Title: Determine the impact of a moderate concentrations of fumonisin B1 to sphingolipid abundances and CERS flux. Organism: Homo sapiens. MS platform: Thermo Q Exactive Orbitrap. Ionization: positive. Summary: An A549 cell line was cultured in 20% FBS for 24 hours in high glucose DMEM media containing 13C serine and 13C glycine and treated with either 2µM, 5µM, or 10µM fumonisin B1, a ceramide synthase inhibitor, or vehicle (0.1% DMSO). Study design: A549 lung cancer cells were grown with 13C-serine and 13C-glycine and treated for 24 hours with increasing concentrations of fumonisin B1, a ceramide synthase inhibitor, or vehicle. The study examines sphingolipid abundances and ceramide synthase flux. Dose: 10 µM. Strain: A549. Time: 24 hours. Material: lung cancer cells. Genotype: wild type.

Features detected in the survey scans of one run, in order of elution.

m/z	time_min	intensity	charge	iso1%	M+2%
720.496	11.25	3.0e5	-	-	-
1483.122	11.26	1.8e6	1	76	61
617.550	11.26	8.9e5	-	-	-
1433.105	11.26	7.4e5	-	-	-
1425.073	11.26	6.1e5	-	-	-
1511.088	11.26	4.4e5	-	-	-
935.562	11.26	4.2e5	1	55	-
919.609	11.26	4.1e5	-	-	-
1542.127	11.26	3.3e5	-	-	-
910.629	11.27	8.3e5	-	-	-
682.562	11.27	4.8e5	-	-	-
696.634	11.27	4.6e5	-	-	-
1462.086	11.28	1.7e6	-	-	-
724.320	11.28	7.3e5	-	-	-
640.587	11.28	2.9e5	-	-	-
1548.105	11.28	2.7e5	-	-	-
1521.087	11.28	2.5e5	-	-	-
744.494	11.28	1.4e6	1	50	-
1560.100	11.28	1.0e6	1	113	48
918.606	11.28	8.0e5	-	-	-
805.572	11.28	7.1e5	-	-	-
700.573	11.28	5.8e5	1	59	-
695.630	11.28	5.7e5	-	-	-
818.510	11.28	4.6e5	-	-	-
1670.131	11.28	4.4e5	-	-	-
762.543	11.28	4.2e5	-	-	-
1434.051	11.28	4.2e5	1	107	-
764.591	11.28	4.1e5	-	-	-
551.503	11.28	4.0e5	-	-	-
613.555	11.28	3.4e5	-	-	-
669.447	11.28	2.4e5	-	-	-
1450.086	11.29	1.3e6	1	88	56
1536.100	11.29	1.1e6	1	89	-
1617.093	11.29	6.3e5	1	65	99
1510.083	11.29	6.2e5	-	-	-
1424.069	11.29	6.1e5	-	-	-
677.433	11.29	6.0e5	-	-	-
1645.127	11.29	5.5e5	-	-	-
679.565	11.29	5.5e5	-	-	-
1568.148	11.29	5.3e5	1	78	-
429.372	11.29	3.3e5	-	-	-
1571.111	11.30	1.8e6	1	89	59
1463.088	11.30	1.6e6	-	-	-
1474.086	11.30	6.8e5	1	81	-
1593.095	11.30	5.8e5	1	58	-
744.317	11.30	4.5e5	-	-	-
873.585	11.30	3.3e5	-	-	-
1771.183	11.31	9.3e5	1	133	-
802.368	11.31	5.5e5	-	-	-
1795.179	11.31	5.3e5	1	131	67
506.442	11.31	1.9e5	-	-	-
998.289	11.32	1.1e6	1	96	69
1704.127	11.32	5.8e5	1	71	-
681.577	11.32	5.6e5	1	62	-
657.235	11.32	5.3e5	-	-	-
1755.156	11.32	5.0e5	-	-	-
598.491	11.32	4.9e5	-	-	-
1446.045	11.32	3.6e5	-	-	-
928.590	11.32	2.7e5	-	-	-
1456.889	11.33	1.2e6	1	88	59
523.472	11.33	5.4e5	-	-	-
1574.121	11.33	5.1e5	-	-	-
738.542	11.34	1.1e6	-	-	-
1679.131	11.34	9.8e5	1	138	100
1496.092	11.34	8.0e5	-	-	-
1609.121	11.34	6.8e5	1	116	-
721.459	11.34	6.4e5	1	58	-
676.527	11.34	4.8e5	-	-	-
1531.069	11.34	4.5e5	-	-	-
1533.077	11.34	4.3e5	-	-	-
666.498	11.34	3.8e5	-	-	-
597.487	11.35	1.1e6	-	-	-
1655.130	11.35	1.0e6	1	80	59
702.507	11.35	4.1e5	-	-	-
805.554	11.35	2.8e5	-	-	-
736.585	11.35	8.8e5	-	-	-
868.588	11.35	5.9e5	-	-	-
720.496	11.35	2.9e5	-	-	-
1581.115	11.36	9.7e5	1	76	-
1608.116	11.36	9.5e5	-	-	-
1607.114	11.36	5.7e5	-	-	-
739.546	11.36	5.6e5	-	-	-
341.305	11.36	4.3e5	-	-	-
926.818	11.36	3.3e5	-	-	-
503.107	11.37	1.8e6	-	-	-
773.354	11.37	1.5e6	1	26	-
737.639	11.37	1.0e6	-	-	-
1483.907	11.37	9.6e5	1	81	-
835.587	11.37	8.6e5	1	44	-
519.139	11.37	7.7e5	-	-	-
715.547	11.37	7.6e5	-	-	-
1600.135	11.37	6.0e5	-	-	-
810.581	11.37	5.5e5	-	-	-
489.415	11.37	5.3e5	-	-	-
505.104	11.37	5.0e5	-	-	-
952.833	11.37	4.3e5	1	72	-
338.341	11.37	3.9e5	-	-	-
1563.121	11.37	3.5e5	-	-	-
902.817	11.38	1.4e6	1	70	-
1708.156	11.38	1.1e6	1	78	62
696.496	11.38	1.1e6	1	70	-
504.107	11.38	9.8e5	-	-	-
1108.070	11.38	7.7e5	1	75	-
1706.142	11.38	5.6e5	-	-	-
752.558	11.38	4.9e5	-	-	-
915.596	11.39	1.7e6	1	69	19
542.541	11.39	1.5e6	-	-	-
813.544	11.39	1.4e6	1	57	-
937.577	11.39	1.1e6	1	59	-
760.628	11.39	8.0e5	-	-	-
519.514	11.39	7.0e5	-	-	-
1621.124	11.39	6.1e5	1	120	-
495.526	11.39	5.3e5	-	-	-
1275.095	11.40	1.5e6	1	114	-
1470.191	11.40	1.1e6	1	56	-
625.551	11.40	1.1e6	-	-	-
1441.095	11.40	1.0e6	-	-	-
686.556	11.40	9.0e5	-	-	-
874.273	11.40	7.6e5	-	-	-
1549.111	11.40	7.5e5	1	99	-
1562.116	11.40	7.5e5	-	-	-
1297.076	11.40	7.0e5	-	-	-
415.036	11.40	6.8e5	-	-	-
1612.133	11.40	5.9e5	-	-	-
1605.100	11.40	5.7e5	-	-	-
718.565	11.40	5.7e5	-	-	-
503.431	11.40	5.3e5	-	-	-
517.446	11.40	5.3e5	-	-	-
610.576	11.40	3.5e5	-	-	-
840.575	11.41	9.6e5	-	-	-
531.462	11.41	8.4e5	-	-	-
492.426	11.41	7.0e5	-	-	-
815.487	11.41	4.8e5	-	-	-
792.328	11.42	1.6e6	-	-	-
1522.107	11.42	1.5e6	1	132	-
872.770	11.42	4.2e5	-	-	-
1476.100	11.42	1.9e6	1	95	-
794.262	11.42	1.8e6	-	-	-
759.289	11.42	1.3e6	-	-	-
754.252	11.42	1.1e6	-	-	-
714.506	11.42	8.4e5	-	-	-
744.045	11.42	8.2e5	-	-	-
608.597	11.42	4.3e5	-	-	-
1497.072	11.43	1.5e6	-	-	-
1457.921	11.43	1.1e6	-	-	-
760.340	11.43	1.1e6	-	-	-
702.543	11.43	1.0e6	-	-	-
797.580	11.43	9.2e5	-	-	-
1459.927	11.43	8.9e5	-	-	-
804.328	11.43	8.5e5	-	-	-
695.462	11.43	7.0e5	-	-	-
864.801	11.43	5.3e5	-	-	-
1548.104	11.43	5.3e5	-	-	-
591.571	11.43	5.2e5	-	-	-
321.173	11.43	4.6e5	-	-	-
767.532	11.44	1.9e6	-	-	-
1482.904	11.44	1.5e6	-	-	-
1440.894	11.44	1.1e6	1	90	80
538.556	11.44	8.5e5	-	-	-
1635.143	11.44	8.1e5	1	64	-
922.786	11.44	5.8e5	-	-	-
925.577	11.44	5.8e5	-	-	-
878.567	11.44	5.5e5	-	-	-
1424.061	11.45	1.9e6	1	55	23
771.513	11.45	1.8e6	1	18	-
727.573	11.45	1.5e6	1	52	-
1109.820	11.45	9.2e5	2	98	-
1484.071	11.45	8.1e5	-	-	-
623.386	11.45	7.6e5	-	-	-
1575.131	11.45	6.9e5	-	-	-
1496.068	11.46	1.5e6	-	-	-
1458.923	11.46	1.1e6	-	-	-
790.607	11.46	1.0e6	-	-	-
712.489	11.46	7.8e5	-	-	-
679.448	11.46	4.3e5	-	-	-
908.622	11.47	1.8e6	1	69	-
644.569	11.47	1.2e6	-	-	-
1623.142	11.47	7.7e5	1	101	-
830.522	11.47	7.6e5	-	-	-
892.599	11.47	4.7e5	-	-	-
647.421	11.47	3.6e5	-	-	-
1486.082	11.48	1.3e6	1	105	-
1488.891	11.48	9.5e5	1	84	72
886.580	11.49	1.0e6	1	35	-
753.525	11.49	9.2e5	-	-	-
1109.318	11.49	7.8e5	-	-	-
1475.590	11.49	6.7e5	-	-	-
1485.074	11.49	5.8e5	-	-	-
1120.811	11.49	5.0e5	-	-	-
796.261	11.49	1.6e6	1	34	-
811.288	11.49	1.3e6	-	-	-
752.523	11.49	1.1e6	-	-	-
1237.814	11.49	8.8e5	1	84	100
772.301	11.49	8.5e5	-	-	-
836.539	11.49	5.1e5	-	-	-
813.285	11.49	4.3e5	-	-	-
773.353	11.50	7.2e5	-	-	-
1122.323	11.50	5.3e5	-	-	-
795.266	11.50	5.1e5	-	-	-
1649.155	11.50	4.4e5	-	-	-
